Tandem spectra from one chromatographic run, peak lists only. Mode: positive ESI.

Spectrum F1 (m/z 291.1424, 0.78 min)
productMz <- c(291.1432, 157.0826, 158.0854, 189.0063, 192.0671, 237.1141, 160.9615, 247.8751, 84.0252)
int <- c(999, 977, 181, 85, 85, 81, 61, 61, 45)

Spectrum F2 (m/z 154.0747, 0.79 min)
productMz <- c(154.0749, 96.0306, 134.0572, 115.0046, 87.0277, 116.0463, 125.0588, 114.0419, 133.0195, 105.0365, 112.9930, 105.0569, 135.1005, 105.0712, 141.1042)
int <- c(999, 640, 302, 300, 267, 160, 142, 137, 117, 104, 86, 76, 76, 74, 48)

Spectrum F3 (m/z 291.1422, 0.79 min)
productMz <- c(291.1431, 157.0817, 158.0851, 161.0154, 223.9264, 244.0358, 177.0709, 203.9367, 289.1938, 217.0988, 156.8277, 211.0148)
int <- c(999, 687, 106, 96, 88, 86, 84, 80, 73, 69, 57, 41)

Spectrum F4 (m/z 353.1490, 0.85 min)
productMz <- c(219.0555, 112.9907, 237.0712, 191.0614, 131.0058, 307.1410, 101.0395, 250.1031, 247.0836, 249.1048, 221.0578, 173.0073, 203.0629, 153.0207, 308.1530, 110.9740, 247.9346, 305.1250, 220.0578)
int <- c(999, 162, 110, 94, 82, 74, 67, 55, 53, 51, 50, 49, 47, 44, 44, 43, 42, 42, 41)

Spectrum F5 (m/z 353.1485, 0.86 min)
productMz <- c(219.0539, 307.1458, 112.9892, 191.0597, 220.0595, 237.0660, 164.9932, 114.0008, 308.1565, 305.1302, 307.0961, 173.0475, 236.8355, 157.0818, 171.0379, 172.9053, 289.1295, 115.0031, 329.1630, 309.1313, 221.0460, 219.0988)
int <- c(999, 257, 249, 208, 163, 150, 103, 89, 81, 80, 78, 76, 76, 74, 70, 70, 70, 67, 67, 65, 52, 47)

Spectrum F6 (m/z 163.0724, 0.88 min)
productMz <- c(163.0740, 105.0308, 106.0397, 160.9842, 100.9656, 135.0347, 99.9715, 124.0354, 161.0927, 126.9696, 127.9801, 158.9679, 121.9731, 143.9572, 148.9784, 147.9657, 116.9865, 137.9821, 149.9780, 130.9785, 134.0392, 150.9697)
int <- c(999, 821, 293, 227, 204, 169, 166, 164, 155, 149, 146, 146, 144, 138, 138, 132, 129, 129, 129, 126, 126, 126)

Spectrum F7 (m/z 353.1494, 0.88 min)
productMz <- c(219.0530, 173.0498, 220.0563, 112.9899, 308.1487, 307.1421, 193.0606, 291.1383, 174.0630, 163.0803, 237.0651, 172.0408, 190.0467, 201.0445, 309.1488, 110.9761, 131.0016, 171.0323, 113.9902, 251.1043, 222.0465, 261.1068)
int <- c(999, 298, 223, 209, 207, 192, 151, 146, 144, 130, 122, 115, 113, 110, 108, 106, 106, 103, 101, 86, 82, 82)

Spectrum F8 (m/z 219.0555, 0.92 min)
productMz <- c(217.1048, 154.0756, 125.0514, 171.0317, 173.0492, 87.0255, 191.0596, 115.0057, 189.0428, 209.0636, 183.1091, 133.0189, 193.0551, 112.9923, 96.9908, 100.0126, 155.1065, 178.9297, 155.0818, 138.9978, 159.1073, 157.0494)
int <- c(999, 401, 234, 225, 207, 170, 170, 133, 125, 101, 80, 74, 74, 71, 69, 59, 59, 56, 51, 48, 48, 47)

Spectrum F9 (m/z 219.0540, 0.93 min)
productMz <- c(217.1034, 173.0484, 154.0745, 125.0532, 171.0337, 109.1048, 96.0314, 191.0596, 112.9916, 132.0961, 219.0509, 95.0847, 155.0694, 96.9927, 134.0577, 173.0753, 133.0170, 87.0231, 191.0212, 115.0063)
int <- c(999, 421, 387, 375, 212, 149, 134, 134, 124, 117, 115, 112, 112, 102, 102, 102, 100, 97, 97, 95)

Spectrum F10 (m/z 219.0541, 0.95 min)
productMz <- c(217.1043, 154.0747, 115.0047, 219.0555, 191.0604, 173.0428, 125.0528, 110.9761, 134.0577, 112.9918, 171.0276, 200.0334, 155.0768, 116.0056, 174.0526, 192.0644, 172.0396, 130.9990, 129.0171, 87.0268, 211.2142, 209.0666)
int <- c(999, 779, 340, 321, 311, 242, 199, 153, 144, 127, 125, 125, 117, 115, 115, 110, 105, 103, 101, 98, 96, 93)

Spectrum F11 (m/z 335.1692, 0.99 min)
productMz <- c(335.1698, 191.0240, 203.0761, 315.1641, 142.9648, 204.8607, 291.1620, 163.0752, 317.2116, 259.8999, 194.0151, 149.0564, 312.8558, 193.0081, 257.0224, 314.1481, 237.0252, 311.0399, 200.2022, 161.1306)
int <- c(999, 164, 123, 103, 89, 89, 80, 78, 78, 77, 73, 71, 71, 69, 68, 64, 61, 57, 55, 34)

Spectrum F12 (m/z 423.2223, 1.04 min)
productMz <- c(423.2197, 287.0399, 193.0535, 173.0439, 305.0524, 254.9605, 241.0358, 273.0567, 361.2150, 97.0946, 139.8855, 193.0164, 270.9837, 129.0216, 288.0450, 272.9778, 326.9298, 172.1373, 290.9743, 245.1617, 421.1384, 291.9841)
int <- c(999, 395, 259, 148, 141, 136, 121, 118, 118, 116, 108, 103, 103, 101, 101, 98, 98, 96, 93, 91, 91, 88)

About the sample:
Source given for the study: Homo sapiens
Mass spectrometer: maXis
Dataset: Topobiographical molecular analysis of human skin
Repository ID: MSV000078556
